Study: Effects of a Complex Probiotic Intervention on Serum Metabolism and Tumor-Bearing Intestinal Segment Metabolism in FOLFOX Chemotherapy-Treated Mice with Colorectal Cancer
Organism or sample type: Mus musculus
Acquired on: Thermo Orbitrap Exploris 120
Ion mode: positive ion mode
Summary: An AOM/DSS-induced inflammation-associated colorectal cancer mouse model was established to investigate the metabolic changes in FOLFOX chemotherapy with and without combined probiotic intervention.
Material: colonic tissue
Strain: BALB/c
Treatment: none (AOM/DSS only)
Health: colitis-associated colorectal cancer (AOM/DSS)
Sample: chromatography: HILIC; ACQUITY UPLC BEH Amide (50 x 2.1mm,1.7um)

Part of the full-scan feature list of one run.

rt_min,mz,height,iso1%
1.48,218.989,1.6e5,-
1.48,361.991,1.3e5,-
1.48,314.066,1.2e5,-
1.48,114.893,1.0e5,-
1.49,80.948,2.7e5,-
1.49,269.009,2.3e5,-
1.49,285.042,1.1e5,-
1.49,284.982,1.1e5,-
1.50,538.350,4.1e5,27
1.50,98.919,1.2e5,-
1.50,120.065,9.3e4,-
1.51,166.072,1.4e6,8
1.51,178.071,4.8e5,-
1.51,756.552,2.9e5,-
1.51,365.134,1.7e5,-
1.51,447.330,1.7e5,-
1.53,118.032,1.3e6,-
1.53,265.154,6.7e5,16
1.53,139.914,5.9e5,-
1.53,208.918,1.8e5,-
1.53,468.345,1.2e5,-
1.55,412.342,4.0e5,29
1.55,164.057,1.9e5,-
1.55,164.081,1.6e5,-
1.55,410.326,9.8e4,-
1.55,240.866,9.3e4,-
1.55,175.954,9.3e4,-
1.56,155.054,1.3e6,-
1.56,133.072,8.8e5,-
1.56,263.142,8.3e5,11
1.56,446.326,4.5e5,-
1.56,171.028,4.3e5,-
1.56,271.092,3.7e5,-
1.56,478.329,2.0e5,-
1.56,224.892,1.7e5,-
1.56,90.066,1.1e5,-
1.56,123.988,1.1e5,-
1.57,141.999,1.0e6,-
1.57,201.937,3.2e5,-
1.57,185.963,2.4e5,-
1.57,217.911,1.6e5,-
1.57,143.995,1.5e5,-
1.57,85.029,1.4e5,-
1.57,318.181,1.4e5,-
1.57,130.086,1.0e5,-
1.57,156.138,9.1e4,-
1.58,438.297,1.8e5,-
1.58,594.376,9.7e4,-
1.58,100.086,9.0e4,-
1.59,225.090,1.2e6,-
1.59,851.639,1.2e6,46
1.59,90.186,6.9e5,-
1.59,422.326,5.6e5,36
1.59,113.046,3.9e5,-
1.59,90.521,2.5e5,-
1.59,936.614,1.6e5,-
1.59,920.641,1.3e5,-
1.59,196.082,1.2e5,-
1.59,245.034,1.2e5,-
1.59,176.055,1.0e5,-
1.59,734.620,9.9e4,-
1.60,849.624,1.2e6,51
1.60,90.410,5.0e5,-
1.60,90.297,3.1e5,-
1.60,182.048,3.1e5,-
1.60,126.102,2.9e5,-
1.60,219.076,2.4e5,-
1.60,114.091,1.6e5,-
1.60,934.602,1.5e5,63
1.60,918.628,1.4e5,49
1.60,131.081,1.1e5,-
1.60,244.129,1.1e5,-
1.60,823.659,1.0e5,-
1.60,186.112,9.9e4,-
1.60,247.072,9.8e4,-
1.60,130.050,8.9e4,-
1.61,787.666,1.1e6,42
1.61,799.668,6.4e5,49
1.61,312.130,4.7e5,-
1.61,807.636,4.5e5,65
1.61,590.454,4.5e5,31
1.61,394.295,4.0e5,25
1.61,464.386,3.8e5,32
1.61,831.635,3.2e5,58
1.61,452.313,2.9e5,-
1.61,847.608,2.5e5,53
1.61,823.607,2.0e5,52
1.61,384.310,2.0e5,-
1.61,116.143,1.4e5,-
1.61,180.088,1.2e5,-
1.62,743.545,5.8e5,54
1.62,805.619,3.3e5,47
1.62,78.399,2.8e5,-
1.62,797.654,1.9e5,61
1.62,227.114,1.8e5,-
1.62,821.594,1.7e5,-
1.62,564.438,1.3e5,-
1.62,408.214,1.1e5,-
1.62,78.511,1.0e5,-
1.63,396.311,6.8e5,32
1.63,293.059,4.9e5,-
1.63,335.127,3.5e5,-
1.63,380.185,3.3e5,-
1.63,326.138,1.0e5,-
1.63,152.118,1.0e5,-
1.65,779.604,4.0e5,47
1.65,781.621,3.8e5,54
1.65,74.098,2.9e5,-
1.65,281.099,1.5e5,-
1.65,382.295,1.2e5,-
1.65,84.181,9.3e4,-
1.65,162.076,9.0e4,-
1.66,123.941,6.4e5,-
1.66,392.279,6.2e5,27
1.66,795.576,2.2e5,60
1.66,797.590,1.5e5,-
1.67,370.295,1.1e6,25
1.67,184.003,9.4e5,-
1.67,168.025,7.7e5,11
1.67,107.967,7.6e5,-
1.67,562.423,5.0e5,36
1.67,745.621,2.9e5,-
1.67,743.606,2.2e5,-
1.67,142.976,2.1e5,-
1.67,193.144,1.8e5,-
1.67,158.972,1.7e5,-
1.67,320.097,1.7e5,-
1.67,677.560,1.1e5,-
1.68,298.114,1.1e6,16
1.68,124.024,1.0e6,12
1.68,163.050,8.5e5,-
1.68,166.072,6.7e5,-
1.68,286.089,5.9e5,-
1.68,302.063,5.2e5,-
1.68,267.072,5.1e5,-
1.68,88.050,3.8e5,-
1.68,113.071,3.3e5,-
1.68,379.295,2.4e5,-
1.68,336.070,2.2e5,-
1.68,436.355,1.9e5,-
1.68,387.041,1.5e5,-
1.68,81.045,1.3e5,-
1.68,185.021,9.9e4,-
1.69,264.107,1.6e6,10
1.69,548.407,1.5e6,34
1.69,769.561,1.3e6,45
1.69,751.573,1.3e6,47
1.69,767.545,8.2e5,-
1.69,81.290,7.4e5,-
1.69,536.407,5.7e5,-
1.69,329.149,5.5e5,-
1.69,600.401,1.9e5,-
1.69,126.066,1.9e5,-
1.69,598.387,1.8e5,-
1.69,560.406,1.7e5,-
1.69,209.052,1.6e5,-
1.69,274.093,1.1e5,-
1.70,546.391,4.2e5,-
1.70,368.279,3.9e5,-
1.70,81.401,3.1e5,-
1.70,739.572,2.7e5,-
1.70,81.178,2.1e5,-
1.70,302.214,2.0e5,-
1.70,149.071,1.9e5,-
1.70,225.029,1.8e5,-
1.70,160.045,1.7e5,-
1.70,356.279,1.7e5,-
1.71,534.392,1.7e6,29
1.71,77.951,1.2e6,-
1.71,826.507,9.1e5,45
1.71,726.057,8.9e5,-
1.71,810.532,7.1e5,54
1.71,522.391,5.6e5,-
1.71,383.789,5.1e5,66
1.71,788.541,3.5e5,-
1.71,781.548,3.3e5,-
1.71,988.655,3.3e5,-
1.71,115.086,2.8e5,-
1.71,729.074,2.6e5,-
1.71,757.555,2.6e5,-
1.71,842.480,2.5e5,-
1.71,371.264,2.5e5,-
1.71,596.371,2.5e5,-
1.71,720.590,2.4e5,-
1.71,185.059,2.4e5,-
1.71,82.504,2.3e5,-
1.71,179.081,1.6e5,-
1.71,226.159,1.3e5,-
1.71,720.552,1.1e5,-
1.72,184.073,1.5e6,-
1.72,739.514,1.5e6,49
1.72,78.398,1.4e6,-
1.72,183.061,1.2e6,-
1.72,532.376,1.2e6,36
1.72,722.547,1.1e6,88
1.72,142.035,1.0e6,-
1.72,1065.846,1.0e6,-
1.72,80.618,8.8e5,-
1.72,205.060,7.9e5,-
1.72,82.393,6.3e5,-
